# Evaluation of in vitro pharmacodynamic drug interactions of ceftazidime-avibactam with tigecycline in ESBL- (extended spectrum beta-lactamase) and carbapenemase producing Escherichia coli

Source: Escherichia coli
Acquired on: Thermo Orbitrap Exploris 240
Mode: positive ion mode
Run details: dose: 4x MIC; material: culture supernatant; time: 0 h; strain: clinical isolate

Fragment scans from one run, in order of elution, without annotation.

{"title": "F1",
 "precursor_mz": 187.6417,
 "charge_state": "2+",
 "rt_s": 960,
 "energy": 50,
 "masses": [55.054,56.049,67.054,72.081,84.081,85.065,85.084,129.102,130.086,147.113,179.129,183.149,228.428,246.182],
 "heights": [0.03,0.03,0.04,0.15,1.00,0.01,0.02,0.09,0.13,0.12,0.02,0.01,0.02,0.03]}

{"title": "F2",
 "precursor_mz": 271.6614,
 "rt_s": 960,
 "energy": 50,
 "masses": [53.072,70.065,175.119,214.130],
 "heights": [0.09,1.00,0.09,0.07]}

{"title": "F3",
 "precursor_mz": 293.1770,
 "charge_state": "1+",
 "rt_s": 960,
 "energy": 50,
 "masses": [70.065,74.339,81.307,84.081,97.232,149.633,196.508,228.417],
 "heights": [0.77,0.10,0.10,0.35,0.11,0.09,0.14,1.00]}

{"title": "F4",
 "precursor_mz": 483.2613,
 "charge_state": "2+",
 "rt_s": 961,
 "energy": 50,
 "masses": [105.777,129.102,212.551,228.418,311.428,378.249,481.071,481.253,880.882],
 "heights": [0.13,0.18,0.14,1.00,0.14,0.14,0.14,0.36,0.16]}

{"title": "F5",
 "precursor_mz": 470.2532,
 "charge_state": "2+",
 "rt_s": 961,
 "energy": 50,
 "masses": [110.072,228.401,228.433],
 "heights": [0.11,0.90,1.00]}

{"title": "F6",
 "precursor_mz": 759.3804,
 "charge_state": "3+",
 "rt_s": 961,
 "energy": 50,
 "masses": [194.692,228.397,228.428,242.036,1277.826,1325.188,1452.246,1583.568,2265.100],
 "heights": [0.12,0.36,1.00,0.11,0.14,0.12,0.12,0.14,0.13]}

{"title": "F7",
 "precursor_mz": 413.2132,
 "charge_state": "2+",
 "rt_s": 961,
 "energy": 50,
 "masses": [110.071,129.102,151.548,156.076,197.326,226.741,228.409,231.126,541.708],
 "heights": [1.00,0.23,0.14,0.79,0.16,0.14,0.83,0.23,0.16]}

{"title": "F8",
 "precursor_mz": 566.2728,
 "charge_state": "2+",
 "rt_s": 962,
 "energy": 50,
 "masses": [129.102,157.729,228.418,341.829,581.249,764.306,1119.780],
 "heights": [0.47,0.12,1.00,0.16,0.13,0.17,0.15]}

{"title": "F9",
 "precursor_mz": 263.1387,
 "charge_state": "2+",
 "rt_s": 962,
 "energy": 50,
 "masses": [56.049,69.070,70.065,71.069,84.045,84.081,86.097,102.055,110.072,115.214,130.050,176.684,228.412,256.606],
 "heights": [0.13,0.08,1.00,0.06,0.21,0.31,0.18,0.07,0.08,0.06,0.16,0.06,0.20,0.06]}

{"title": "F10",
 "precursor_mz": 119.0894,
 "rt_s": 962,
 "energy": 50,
 "masses": [65.118,70.792,72.081,73.084,74.060,79.830],
 "heights": [0.26,0.29,0.62,1.00,0.37,0.31]}

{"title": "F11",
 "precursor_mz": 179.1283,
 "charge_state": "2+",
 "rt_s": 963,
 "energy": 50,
 "masses": [55.054,56.049,67.054,72.081,84.081,85.084,129.102,130.086,147.113,228.399,228.430,246.183],
 "heights": [0.03,0.05,0.02,0.16,1.00,0.02,0.06,0.12,0.10,0.01,0.02,0.01]}

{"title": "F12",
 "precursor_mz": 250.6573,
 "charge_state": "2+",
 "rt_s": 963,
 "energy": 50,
 "masses": [56.050,82.053,84.044,84.081,85.084,86.096,102.055,110.071,129.102,130.050,178.134,223.156,228.394,228.425],
 "heights": [0.05,0.03,0.11,1.00,0.03,0.19,0.05,0.18,0.15,0.06,0.04,0.04,0.04,0.33]}
